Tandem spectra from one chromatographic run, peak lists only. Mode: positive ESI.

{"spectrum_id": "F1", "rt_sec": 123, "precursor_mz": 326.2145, "m_z": [70.066, 71.066, 86.097, 116.070, 117.074, 172.042, 180.115, 181.100, 183.149, 185.160, 190.035, 192.101, 207.105, 208.108, 209.095, 211.142, 213.124, 214.132, 215.141, 229.158, 276.175, 322.199], "intensity": [29, 10, 23, 55, 14, 15, 16, 12, 66, 10, 21, 13, 12, 39, 14, 43, 100, 16, 50, 84, 28, 11]}

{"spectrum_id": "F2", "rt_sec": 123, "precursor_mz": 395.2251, "m_z": [70.067, 110.075, 111.077, 147.073, 155.095, 176.083, 195.116, 199.105, 209.092, 211.139, 217.118, 238.139, 245.115, 246.124, 249.096, 266.125, 267.125, 296.178, 322.171, 331.150, 345.180, 363.175], "intensity": [18, 22, 15, 13, 100, 16, 12, 16, 16, 14, 73, 12, 58, 18, 30, 94, 21, 11, 13, 13, 12, 14]}

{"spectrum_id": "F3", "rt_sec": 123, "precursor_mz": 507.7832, "m_z": [70.067, 110.071, 155.092, 191.083, 199.108, 208.108, 209.094, 217.118, 235.121, 244.133, 245.104, 266.125, 286.161, 300.146, 314.173, 315.176, 328.185, 328.687, 345.168, 363.174, 473.226, 474.213], "intensity": [10, 18, 12, 22, 16, 21, 19, 79, 21, 12, 12, 30, 15, 18, 100, 14, 19, 16, 19, 42, 24, 24]}

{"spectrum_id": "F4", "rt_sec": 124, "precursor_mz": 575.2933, "m_z": [98.060, 120.084, 198.125, 199.125, 211.140, 215.142, 216.140, 217.136, 226.121, 229.157, 230.117, 231.118, 234.108, 243.134, 244.140, 245.129, 314.134, 331.162, 391.220, 428.216, 429.214, 575.289], "intensity": [10, 38, 12, 13, 9, 30, 13, 61, 20, 16, 58, 36, 11, 30, 10, 59, 28, 44, 9, 100, 15, 21]}

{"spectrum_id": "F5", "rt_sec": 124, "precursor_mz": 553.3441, "m_z": [86.098, 110.071, 130.049, 147.076, 169.125, 183.148, 201.123, 211.143, 212.109, 213.124, 229.152, 235.087, 241.158, 244.131, 245.136, 280.164, 292.205, 304.096, 314.183, 391.686, 407.257, 440.253], "intensity": [6, 4, 3, 7, 3, 11, 3, 22, 6, 3, 6, 3, 5, 100, 7, 2, 2, 3, 3, 3, 3, 3]}

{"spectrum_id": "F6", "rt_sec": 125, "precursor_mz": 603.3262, "m_z": [70.067, 136.077, 147.077, 169.134, 197.130, 198.131, 227.104, 233.132, 244.132, 245.132, 261.124, 342.182, 360.194, 407.194, 408.195, 457.247, 504.246], "intensity": [3, 7, 15, 14, 21, 3, 6, 6, 100, 12, 9, 2, 5, 10, 2, 2, 8]}

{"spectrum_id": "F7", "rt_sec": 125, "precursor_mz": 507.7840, "m_z": [70.066, 110.072, 155.094, 191.082, 208.110, 209.098, 217.119, 218.124, 235.122, 237.120, 266.128, 300.151, 314.175, 345.174, 346.159, 363.178, 364.181, 446.217, 473.227, 474.213, 476.268, 491.242], "intensity": [15, 19, 14, 9, 9, 10, 100, 8, 20, 11, 48, 10, 54, 17, 17, 33, 9, 13, 13, 27, 10, 8]}

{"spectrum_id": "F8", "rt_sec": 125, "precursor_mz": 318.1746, "m_z": [70.063, 84.084, 120.084, 125.072, 129.101, 130.064, 147.107, 150.067, 153.100, 173.125, 181.097, 201.125, 203.112, 217.134, 227.119, 244.172, 245.126, 255.119, 283.147, 286.172, 300.172, 301.174], "intensity": [10, 18, 11, 15, 16, 25, 9, 12, 11, 11, 31, 14, 13, 12, 29, 29, 9, 17, 8, 14, 100, 21]}

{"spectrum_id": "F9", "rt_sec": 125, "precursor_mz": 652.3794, "m_z": [70.067, 181.097, 183.148, 208.108, 209.097, 211.146, 217.119, 218.121, 226.119, 276.171, 296.159, 314.173, 315.174, 321.193, 322.180, 339.203, 340.210, 391.230, 427.257, 436.251, 634.356, 635.360], "intensity": [3, 6, 3, 14, 4, 4, 32, 3, 8, 9, 4, 100, 13, 9, 12, 21, 3, 4, 6, 4, 8, 3]}

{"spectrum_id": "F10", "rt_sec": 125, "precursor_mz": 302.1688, "m_z": [70.066, 71.068, 72.083, 84.045, 98.060, 130.049, 136.077, 147.079, 148.079, 152.078, 164.075, 166.094, 167.113, 169.135, 197.128, 227.108, 233.130, 234.132, 236.139, 244.132, 261.122, 289.850], "intensity": [55, 10, 33, 51, 13, 12, 45, 25, 17, 13, 11, 18, 10, 50, 100, 30, 60, 29, 17, 38, 10, 14]}

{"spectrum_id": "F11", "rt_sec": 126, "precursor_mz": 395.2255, "m_z": [70.067, 110.072, 126.057, 155.094, 156.105, 166.084, 181.094, 183.154, 211.103, 212.135, 217.124, 221.103, 245.115, 249.104, 266.130, 267.126, 276.168, 300.144, 314.172, 322.177, 345.171, 363.184], "intensity": [13, 85, 13, 100, 12, 17, 16, 21, 13, 13, 58, 28, 18, 36, 74, 26, 12, 13, 17, 12, 20, 16]}

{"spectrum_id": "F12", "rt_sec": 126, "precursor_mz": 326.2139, "m_z": [70.066, 84.080, 86.097, 94.062, 130.060, 152.077, 169.135, 172.046, 180.115, 181.105, 183.150, 184.154, 190.039, 208.108, 213.123, 215.142, 226.120, 229.158, 276.176, 296.165, 321.193, 322.182], "intensity": [15, 8, 14, 6, 6, 7, 9, 7, 8, 11, 52, 8, 10, 24, 27, 30, 10, 100, 26, 8, 6, 11]}

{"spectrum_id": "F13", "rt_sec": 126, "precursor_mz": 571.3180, "m_z": [84.045, 185.096, 187.102, 197.135, 208.125, 211.140, 213.092, 215.138, 217.132, 229.157, 230.115, 231.111, 243.138, 244.133, 245.127, 264.131, 267.133, 329.189, 383.205, 428.208, 470.232, 537.234], "intensity": [13, 15, 13, 15, 11, 24, 24, 75, 39, 26, 100, 22, 45, 35, 16, 11, 15, 17, 12, 30, 12, 13]}

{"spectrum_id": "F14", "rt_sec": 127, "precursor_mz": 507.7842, "m_z": [110.072, 155.093, 191.082, 208.109, 217.119, 218.120, 235.121, 237.118, 266.126, 300.148, 314.173, 315.175, 327.156, 328.184, 345.166, 346.154, 363.180, 364.177, 473.224, 474.211, 475.218, 491.231], "intensity": [22, 22, 16, 16, 100, 9, 16, 22, 35, 12, 56, 10, 9, 25, 15, 28, 42, 8, 11, 31, 10, 9]}

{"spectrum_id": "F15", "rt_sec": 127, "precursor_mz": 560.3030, "m_z": [70.067, 86.098, 140.074, 168.067, 169.097, 185.096, 199.105, 203.103, 204.104, 217.120, 218.120, 231.099, 232.102, 245.113, 330.204, 344.184], "intensity": [3, 3, 2, 2, 2, 5, 4, 24, 2, 100, 8, 49, 4, 5, 3, 2]}

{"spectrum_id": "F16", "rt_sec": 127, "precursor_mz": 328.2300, "m_z": [70.065, 71.068, 72.082, 86.095, 98.059, 117.074, 181.098, 183.147, 192.096, 208.107, 209.089, 213.126, 215.138, 217.122, 225.131, 226.117, 229.155, 230.154, 251.138, 276.176, 321.192, 322.189], "intensity": [19, 3, 4, 3, 3, 3, 6, 19, 3, 10, 4, 9, 34, 3, 3, 6, 100, 7, 3, 4, 3, 3]}

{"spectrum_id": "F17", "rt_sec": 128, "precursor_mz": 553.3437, "m_z": [70.065, 130.053, 147.076, 169.135, 183.148, 184.115, 197.129, 201.121, 211.144, 212.106, 213.090, 217.115, 227.103, 229.154, 244.131, 245.133, 292.206, 310.213, 325.192, 327.173, 343.200, 440.250], "intensity": [5, 3, 16, 5, 17, 3, 5, 4, 26, 14, 5, 3, 4, 9, 100, 9, 3, 3, 3, 9, 3, 3]}

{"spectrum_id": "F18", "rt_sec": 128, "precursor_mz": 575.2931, "m_z": [98.060, 120.079, 175.103, 195.112, 213.120, 215.135, 217.131, 218.140, 226.120, 227.110, 229.151, 234.100, 244.127, 245.132, 315.132, 321.935, 323.175, 331.160, 358.200, 428.212, 429.225, 470.245], "intensity": [11, 22, 10, 9, 10, 9, 97, 9, 29, 10, 16, 13, 10, 25, 9, 10, 13, 47, 12, 100, 18, 11]}

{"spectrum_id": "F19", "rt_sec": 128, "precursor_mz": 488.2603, "m_z": [119.048, 120.085, 126.061, 132.097, 147.076, 148.072, 167.124, 183.148, 197.129, 211.139, 213.126, 217.134, 218.140, 234.132, 243.131, 244.132, 245.125, 270.111, 321.199, 340.177, 341.183, 342.185], "intensity": [8, 14, 9, 11, 18, 11, 11, 11, 18, 10, 10, 83, 11, 8, 13, 100, 59, 7, 7, 8, 73, 8]}

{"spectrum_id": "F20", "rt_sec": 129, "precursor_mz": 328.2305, "m_z": [70.067, 71.068, 72.082, 86.098, 121.039, 169.145, 173.043, 180.116, 181.093, 183.148, 197.156, 198.124, 208.102, 209.095, 211.145, 213.122, 215.140, 216.139, 217.117, 229.154, 230.154, 276.170], "intensity": [21, 9, 8, 6, 3, 4, 4, 5, 3, 16, 4, 3, 7, 3, 8, 5, 66, 7, 3, 100, 21, 4]}

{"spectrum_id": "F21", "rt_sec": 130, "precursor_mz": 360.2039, "m_z": [70.067, 103.064, 104.050, 120.086, 129.070, 140.055, 143.035, 158.116, 165.136, 166.087, 173.103, 181.093, 183.139, 201.105, 211.139, 229.154, 230.156, 247.114, 259.171, 261.145, 263.135, 303.141], "intensity": [6, 5, 8, 7, 5, 5, 5, 5, 6, 6, 6, 5, 9, 9, 5, 100, 11, 13, 6, 5, 9, 6]}

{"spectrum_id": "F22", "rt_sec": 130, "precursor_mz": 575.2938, "m_z": [70.067, 120.079, 201.129, 216.103, 217.134, 218.137, 226.120, 244.133, 245.130, 263.137, 313.151, 323.178, 331.160, 332.160, 341.182, 345.144, 349.182, 373.189, 410.205, 428.214, 429.215, 430.221], "intensity": [12, 21, 14, 22, 51, 11, 30, 31, 40, 15, 10, 14, 48, 13, 9, 10, 8, 8, 10, 100, 25, 8]}

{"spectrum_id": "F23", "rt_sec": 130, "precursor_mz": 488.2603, "m_z": [70.061, 115.085, 116.069, 120.081, 147.078, 163.062, 172.113, 211.059, 217.136, 218.133, 229.148, 230.151, 233.133, 243.128, 244.128, 245.116, 246.135, 302.125, 323.183, 341.180, 342.189, 450.372], "intensity": [9, 11, 8, 27, 25, 8, 8, 9, 55, 9, 10, 8, 11, 10, 94, 100, 17, 10, 8, 79, 9, 10]}

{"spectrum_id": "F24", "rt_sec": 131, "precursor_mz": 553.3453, "m_z": [70.066, 130.050, 147.077, 169.132, 183.150, 197.130, 211.145, 212.147, 227.103, 244.132, 245.132, 246.135, 310.214, 343.198], "intensity": [4, 4, 14, 4, 12, 3, 28, 2, 6, 100, 11, 2, 5, 3]}

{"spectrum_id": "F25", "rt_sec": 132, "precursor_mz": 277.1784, "m_z": [70.066, 71.064, 72.084, 84.044, 86.097, 87.099, 98.065, 115.089, 130.050, 147.076, 148.072, 169.135, 170.136, 181.137, 183.149, 184.146, 194.119, 211.147, 227.106, 244.133, 245.138, 264.201], "intensity": [67, 12, 11, 53, 41, 16, 17, 22, 47, 27, 17, 98, 23, 14, 94, 17, 16, 100, 25, 27, 16, 17]}

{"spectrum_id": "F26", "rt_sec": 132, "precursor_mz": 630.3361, "m_z": [70.065, 84.080, 129.102, 147.076, 198.132, 222.124, 227.109, 240.131, 241.138, 244.131, 245.131, 304.169, 309.186, 337.190, 359.208, 369.193, 387.202, 391.200, 392.198, 415.228, 456.251, 484.252], "intensity": [4, 2, 5, 16, 3, 3, 2, 6, 4, 100, 11, 2, 2, 4, 3, 5, 6, 15, 3, 2, 3, 4]}

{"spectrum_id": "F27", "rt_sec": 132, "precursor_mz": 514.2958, "m_z": [70.063, 126.055, 141.069, 155.083, 159.076, 169.134, 187.072, 197.130, 229.148, 243.134, 244.136, 254.155, 256.133, 284.125, 285.130, 302.134, 318.166, 355.203, 383.198, 397.203, 415.221, 416.221], "intensity": [8, 8, 9, 43, 9, 34, 22, 40, 12, 41, 12, 18, 22, 91, 19, 17, 18, 13, 14, 10, 100, 24]}

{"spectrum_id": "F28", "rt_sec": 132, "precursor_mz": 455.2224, "m_z": [70.061, 84.046, 86.097, 102.054, 111.144, 120.073, 181.098, 183.116, 194.124, 199.103, 209.095, 210.091, 211.144, 226.126, 229.120, 231.109, 245.125, 260.191, 319.720, 334.219, 360.198, 369.884], "intensity": [10, 16, 10, 17, 11, 12, 100, 70, 18, 10, 64, 13, 18, 15, 47, 12, 26, 11, 11, 13, 14, 13]}

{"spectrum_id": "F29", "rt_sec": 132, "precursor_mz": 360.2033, "m_z": [70.067, 85.047, 86.097, 104.054, 130.049, 163.046, 172.113, 180.106, 181.102, 183.147, 197.129, 201.123, 211.143, 227.144, 229.158, 230.154, 245.140, 247.112, 270.163, 281.148, 312.191, 348.694], "intensity": [10, 7, 7, 13, 5, 5, 6, 5, 11, 5, 5, 17, 4, 5, 100, 15, 5, 20, 5, 6, 10, 7]}

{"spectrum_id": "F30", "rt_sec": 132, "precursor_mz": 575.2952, "m_z": [84.045, 120.081, 121.087, 126.063, 183.139, 198.125, 216.102, 217.132, 218.132, 226.124, 234.111, 244.131, 245.128, 246.129, 304.187, 323.175, 331.163, 331.997, 332.165, 428.215, 429.225, 448.268], "intensity": [13, 13, 7, 7, 12, 16, 13, 100, 11, 24, 20, 17, 65, 8, 11, 9, 50, 7, 18, 66, 10, 8]}

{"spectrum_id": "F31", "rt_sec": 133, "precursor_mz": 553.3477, "m_z": [70.066, 130.052, 147.077, 169.135, 183.150, 197.130, 211.146, 212.147, 227.103, 244.132, 245.135, 292.206, 310.215, 343.198, 440.251], "intensity": [3, 3, 15, 3, 14, 3, 25, 3, 6, 100, 13, 3, 5, 3, 3]}

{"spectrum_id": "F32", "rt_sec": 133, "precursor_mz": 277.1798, "m_z": [70.066, 71.073, 84.046, 86.097, 98.061, 115.092, 130.051, 137.069, 147.076, 151.125, 167.150, 169.134, 170.135, 183.151, 184.149, 197.131, 211.146, 212.144, 227.105, 244.038, 244.132, 245.138], "intensity": [42, 11, 21, 30, 16, 10, 31, 10, 26, 11, 13, 99, 12, 100, 18, 25, 82, 9, 15, 9, 25, 10]}

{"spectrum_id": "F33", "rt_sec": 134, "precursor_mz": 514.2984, "m_z": [70.065, 127.085, 155.082, 156.084, 159.077, 169.134, 187.070, 197.131, 229.153, 243.137, 254.156, 256.129, 261.142, 284.125, 285.131, 300.163, 302.137, 318.166, 383.191, 397.210, 415.221, 416.224], "intensity": [7, 12, 43, 8, 14, 35, 16, 21, 8, 26, 8, 11, 11, 78, 13, 6, 14, 9, 10, 13, 100, 23]}

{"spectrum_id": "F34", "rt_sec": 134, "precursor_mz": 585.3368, "m_z": [115.089, 183.150, 198.126, 211.144, 212.152, 226.119, 227.120, 229.125, 230.119, 258.114, 327.171, 339.200, 355.166, 356.164, 357.172, 373.170, 375.184, 455.216, 468.245, 472.240, 473.255, 486.257], "intensity": [41, 27, 35, 43, 15, 100, 14, 20, 18, 17, 24, 23, 30, 20, 28, 12, 13, 14, 26, 90, 12, 13]}

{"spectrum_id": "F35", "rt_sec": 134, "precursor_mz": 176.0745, "m_z": [92.046, 103.052, 105.035, 116.049, 120.045, 130.065, 131.072, 134.060, 144.043, 158.061, 159.069, 160.071, 162.054, 176.072], "intensity": [3, 3, 4, 4, 9, 23, 4, 2, 7, 16, 100, 19, 4, 19]}

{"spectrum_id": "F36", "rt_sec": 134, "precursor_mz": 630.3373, "m_z": [147.080, 148.080, 173.102, 183.150, 217.119, 226.117, 228.138, 229.153, 240.121, 243.128, 244.133, 245.124, 261.132, 266.114, 284.123, 306.141, 369.198, 387.200, 391.204, 415.219, 419.194, 512.282], "intensity": [19, 9, 8, 9, 14, 13, 9, 9, 7, 7, 100, 17, 8, 10, 11, 7, 14, 13, 11, 20, 9, 7]}

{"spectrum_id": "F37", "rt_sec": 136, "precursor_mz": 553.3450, "m_z": [86.097, 147.076, 169.134, 183.148, 197.123, 211.145, 212.102, 227.103, 229.154, 241.158, 244.131, 245.132, 294.184, 309.140, 310.214, 325.183, 327.172, 344.177, 407.269, 440.253, 441.252, 553.337], "intensity": [3, 18, 9, 29, 5, 44, 13, 7, 23, 4, 100, 9, 4, 5, 11, 8, 4, 5, 4, 7, 4, 5]}

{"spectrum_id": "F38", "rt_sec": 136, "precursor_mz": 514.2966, "m_z": [155.084, 169.134, 183.148, 187.066, 188.019, 197.128, 226.124, 227.102, 229.154, 243.136, 256.142, 261.146, 284.124, 302.139, 318.165, 355.213, 369.217, 383.191, 397.198, 415.222, 416.222, 514.298], "intensity": [36, 42, 22, 20, 10, 47, 13, 12, 52, 44, 12, 30, 97, 13, 13, 14, 14, 11, 28, 100, 32, 20]}

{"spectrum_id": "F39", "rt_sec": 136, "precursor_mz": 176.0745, "m_z": [92.052, 93.057, 95.048, 104.057, 105.048, 116.051, 119.027, 120.074, 129.048, 130.067, 131.062, 133.076, 134.056, 144.044, 145.055, 158.056, 159.067, 160.070, 161.043, 162.051, 166.992, 174.090], "intensity": [6, 2, 3, 3, 3, 3, 3, 2, 3, 17, 4, 3, 5, 4, 3, 13, 100, 9, 7, 3, 3, 7]}

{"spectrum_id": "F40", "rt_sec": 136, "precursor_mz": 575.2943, "m_z": [70.065, 120.083, 167.117, 195.108, 216.099, 217.135, 218.141, 226.118, 229.149, 234.110, 245.130, 246.128, 313.150, 314.144, 323.169, 331.162, 332.156, 341.182, 428.216, 429.213, 470.246, 575.296], "intensity": [12, 20, 7, 6, 11, 49, 5, 17, 4, 9, 30, 5, 6, 6, 9, 41, 8, 6, 100, 13, 5, 7]}

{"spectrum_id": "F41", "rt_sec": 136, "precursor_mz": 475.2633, "m_z": [70.065, 116.071, 136.074, 169.131, 170.131, 197.128, 198.139, 213.111, 217.131, 229.158, 230.158, 233.128, 234.124, 261.124, 262.129, 263.134, 279.135, 280.137, 283.107, 360.195, 362.167, 376.191], "intensity": [13, 16, 39, 30, 10, 83, 9, 11, 13, 10, 11, 100, 15, 78, 11, 14, 32, 14, 10, 10, 9, 15]}

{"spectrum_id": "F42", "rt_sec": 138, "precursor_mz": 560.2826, "m_z": [120.083, 141.103, 169.098, 170.101, 217.131, 227.107, 229.156, 245.116, 246.118, 298.154, 316.163, 392.183, 393.182, 560.276], "intensity": [5, 11, 28, 2, 7, 3, 2, 100, 12, 4, 9, 7, 2, 3]}

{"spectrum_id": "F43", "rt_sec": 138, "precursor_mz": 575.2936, "m_z": [70.067, 120.081, 172.114, 198.128, 199.083, 216.102, 217.135, 218.140, 219.139, 226.120, 230.117, 234.107, 245.128, 314.131, 323.170, 331.167, 332.166, 360.193, 428.212, 429.211, 430.217, 442.252], "intensity": [10, 46, 10, 15, 8, 13, 76, 12, 9, 22, 12, 16, 50, 11, 20, 65, 11, 8, 100, 27, 9, 8]}

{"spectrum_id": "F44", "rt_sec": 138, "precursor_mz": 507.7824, "m_z": [110.073, 155.095, 181.102, 192.085, 209.092, 213.126, 217.121, 237.116, 246.120, 266.128, 302.159, 314.169, 327.165, 328.165, 328.682, 337.187, 339.214, 345.169, 346.150, 363.183, 474.224, 491.239], "intensity": [21, 17, 24, 15, 16, 20, 100, 46, 18, 33, 18, 35, 30, 16, 15, 13, 15, 45, 28, 58, 46, 19]}

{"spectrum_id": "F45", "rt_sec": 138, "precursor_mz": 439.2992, "m_z": [70.068, 98.060, 116.073, 137.069, 141.104, 142.122, 167.157, 177.074, 183.150, 195.112, 199.121, 211.147, 213.125, 217.111, 229.156, 230.143, 244.167, 255.165, 324.231, 326.209, 327.206, 393.695], "intensity": [12, 19, 12, 9, 8, 8, 13, 11, 100, 13, 9, 89, 66, 15, 85, 17, 14, 13, 14, 63, 10, 9]}

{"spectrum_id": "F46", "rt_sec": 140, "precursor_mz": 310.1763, "m_z": [70.065, 84.082, 102.092, 104.055, 120.081, 121.085, 129.102, 130.088, 147.114, 153.106, 154.074, 169.133, 181.099, 209.130, 217.135, 218.131, 226.159, 227.143, 244.166, 245.168, 264.128, 300.172], "intensity": [41, 8, 6, 17, 26, 7, 10, 29, 50, 7, 5, 7, 8, 10, 74, 7, 19, 8, 100, 30, 6, 18]}

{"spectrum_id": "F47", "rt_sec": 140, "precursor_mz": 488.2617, "m_z": [70.065, 86.097, 120.082, 129.097, 130.051, 136.081, 147.076, 167.121, 183.148, 195.114, 211.144, 217.136, 218.133, 227.106, 233.129, 244.130, 245.125, 246.133, 261.132, 324.161, 341.184, 342.186], "intensity": [7, 12, 40, 6, 8, 7, 18, 6, 18, 8, 17, 68, 7, 10, 17, 100, 38, 9, 9, 11, 93, 15]}

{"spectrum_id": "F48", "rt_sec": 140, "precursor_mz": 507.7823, "m_z": [86.097, 110.073, 155.094, 163.087, 181.104, 191.085, 217.120, 218.119, 227.108, 232.127, 235.126, 237.122, 249.101, 266.128, 300.135, 314.170, 342.179, 346.157, 363.181, 443.221, 474.214, 491.233], "intensity": [12, 15, 16, 12, 16, 16, 100, 16, 14, 13, 13, 15, 13, 37, 25, 50, 17, 27, 27, 14, 24, 14]}

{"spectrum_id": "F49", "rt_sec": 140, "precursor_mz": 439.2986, "m_z": [70.062, 86.097, 132.086, 136.065, 163.087, 167.154, 183.151, 184.158, 199.076, 200.152, 202.096, 211.144, 212.149, 213.128, 214.127, 229.156, 230.158, 244.176, 324.158, 326.210, 327.214, 330.142], "intensity": [23, 24, 6, 6, 6, 8, 52, 7, 5, 6, 6, 64, 10, 20, 5, 100, 8, 9, 5, 48, 10, 6]}

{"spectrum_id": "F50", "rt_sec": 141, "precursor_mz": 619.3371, "m_z": [120.079, 130.086, 147.111, 201.105, 209.083, 226.157, 229.106, 244.166, 245.134, 258.116, 298.142, 304.163, 308.178, 311.106, 342.149, 342.240, 354.167, 358.157, 376.166, 391.243, 392.248, 619.333], "intensity": [8, 6, 12, 19, 7, 15, 15, 100, 12, 7, 6, 6, 6, 8, 6, 8, 6, 9, 31, 15, 7, 24]}

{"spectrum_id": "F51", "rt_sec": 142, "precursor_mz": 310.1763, "m_z": [70.066, 71.072, 84.081, 98.060, 120.081, 129.104, 130.084, 147.113, 148.115, 181.099, 201.109, 209.128, 217.135, 218.132, 226.155, 227.148, 228.144, 244.166, 245.167, 246.173, 300.172, 301.179], "intensity": [19, 4, 30, 5, 41, 7, 22, 46, 8, 7, 4, 13, 77, 13, 23, 12, 5, 100, 16, 6, 14, 7]}

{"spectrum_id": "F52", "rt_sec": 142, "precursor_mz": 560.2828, "m_z": [120.082, 141.104, 169.097, 170.101, 217.133, 245.116, 246.116, 270.163, 298.153, 316.163, 317.165, 392.181], "intensity": [4, 13, 25, 3, 12, 100, 10, 2, 5, 8, 2, 6]}

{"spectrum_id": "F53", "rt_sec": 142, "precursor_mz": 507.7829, "m_z": [110.073, 153.102, 155.089, 181.095, 183.153, 191.079, 195.111, 208.107, 217.119, 235.122, 237.119, 266.127, 310.168, 314.175, 315.177, 328.161, 345.167, 346.154, 363.179, 392.175, 473.228, 474.214], "intensity": [25, 18, 18, 31, 14, 20, 20, 17, 100, 21, 21, 22, 16, 63, 13, 20, 28, 35, 42, 13, 24, 29]}

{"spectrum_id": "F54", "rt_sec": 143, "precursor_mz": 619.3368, "m_z": [102.058, 104.055, 120.082, 130.087, 201.107, 213.120, 217.136, 226.161, 227.164, 229.114, 244.167, 245.157, 246.173, 278.153, 300.158, 328.175, 358.155, 376.175, 488.291, 493.274, 601.310, 619.328], "intensity": [8, 16, 9, 9, 13, 8, 9, 9, 7, 9, 100, 9, 8, 7, 7, 7, 10, 20, 10, 9, 9, 15]}

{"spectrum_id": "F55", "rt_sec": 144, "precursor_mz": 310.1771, "m_z": [70.067, 71.068, 84.082, 103.056, 104.055, 120.082, 121.083, 129.105, 130.088, 147.114, 148.119, 181.098, 186.092, 209.123, 217.137, 218.138, 226.156, 227.138, 229.108, 244.167, 245.164, 300.175], "intensity": [29, 3, 23, 3, 9, 39, 3, 7, 10, 41, 6, 3, 4, 5, 39, 12, 12, 6, 3, 100, 9, 14]}

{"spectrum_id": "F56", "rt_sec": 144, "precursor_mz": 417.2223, "m_z": [70.066, 107.096, 116.073, 120.083, 127.087, 128.093, 155.082, 156.085, 182.114, 199.121, 217.131, 234.133, 244.161, 245.127, 261.094, 263.139, 264.152, 268.114, 274.157, 320.165, 333.171, 339.167], "intensity": [8, 3, 9, 13, 65, 6, 100, 5, 3, 3, 9, 3, 10, 3, 2, 7, 3, 2, 7, 3, 2, 3]}

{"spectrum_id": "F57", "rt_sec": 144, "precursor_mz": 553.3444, "m_z": [70.067, 86.096, 167.083, 183.148, 195.079, 211.144, 212.103, 229.157, 230.154, 239.138, 244.136, 267.132, 307.181, 308.163, 309.149, 325.186, 326.178, 343.205, 423.230, 440.255, 441.253, 553.342], "intensity": [10, 5, 8, 14, 5, 24, 29, 100, 15, 8, 5, 8, 6, 9, 15, 22, 10, 5, 8, 18, 5, 9]}

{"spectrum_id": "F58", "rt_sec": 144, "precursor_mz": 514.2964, "m_z": [72.082, 82.065, 123.087, 129.099, 140.070, 155.076, 159.076, 168.090, 180.072, 184.106, 196.063, 197.129, 209.129, 214.130, 219.085, 229.157, 230.163, 244.149, 254.148, 266.145, 327.160, 375.669], "intensity": [7, 7, 7, 6, 6, 8, 12, 6, 7, 6, 7, 7, 7, 6, 7, 100, 10, 6, 6, 9, 6, 7]}

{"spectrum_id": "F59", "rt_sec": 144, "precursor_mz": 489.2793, "m_z": [70.066, 116.069, 120.081, 121.087, 136.076, 154.070, 183.151, 211.146, 212.146, 229.126, 233.130, 234.135, 235.129, 245.126, 246.133, 261.124, 262.130, 263.138, 279.137, 280.142, 374.205, 376.188], "intensity": [13, 29, 5, 5, 28, 6, 69, 71, 16, 6, 100, 17, 5, 27, 12, 49, 13, 16, 26, 6, 14, 18]}

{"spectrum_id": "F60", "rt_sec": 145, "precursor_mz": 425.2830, "m_z": [70.068, 72.082, 86.095, 116.072, 126.058, 169.135, 170.141, 183.150, 184.156, 185.142, 197.129, 198.130, 211.144, 212.144, 215.138, 227.125, 229.156, 244.169, 261.125, 284.837, 310.218, 312.191], "intensity": [7, 7, 6, 13, 5, 72, 6, 54, 8, 4, 100, 5, 95, 8, 24, 5, 4, 4, 4, 4, 11, 11]}

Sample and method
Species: Pseudomonas aeruginosa
Mass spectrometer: microTOF LC
Study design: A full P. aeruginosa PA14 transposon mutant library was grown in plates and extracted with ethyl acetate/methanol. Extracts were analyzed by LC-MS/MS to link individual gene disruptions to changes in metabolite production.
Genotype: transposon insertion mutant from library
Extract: ethyl acetate/methanol
Strain: PA14
Study: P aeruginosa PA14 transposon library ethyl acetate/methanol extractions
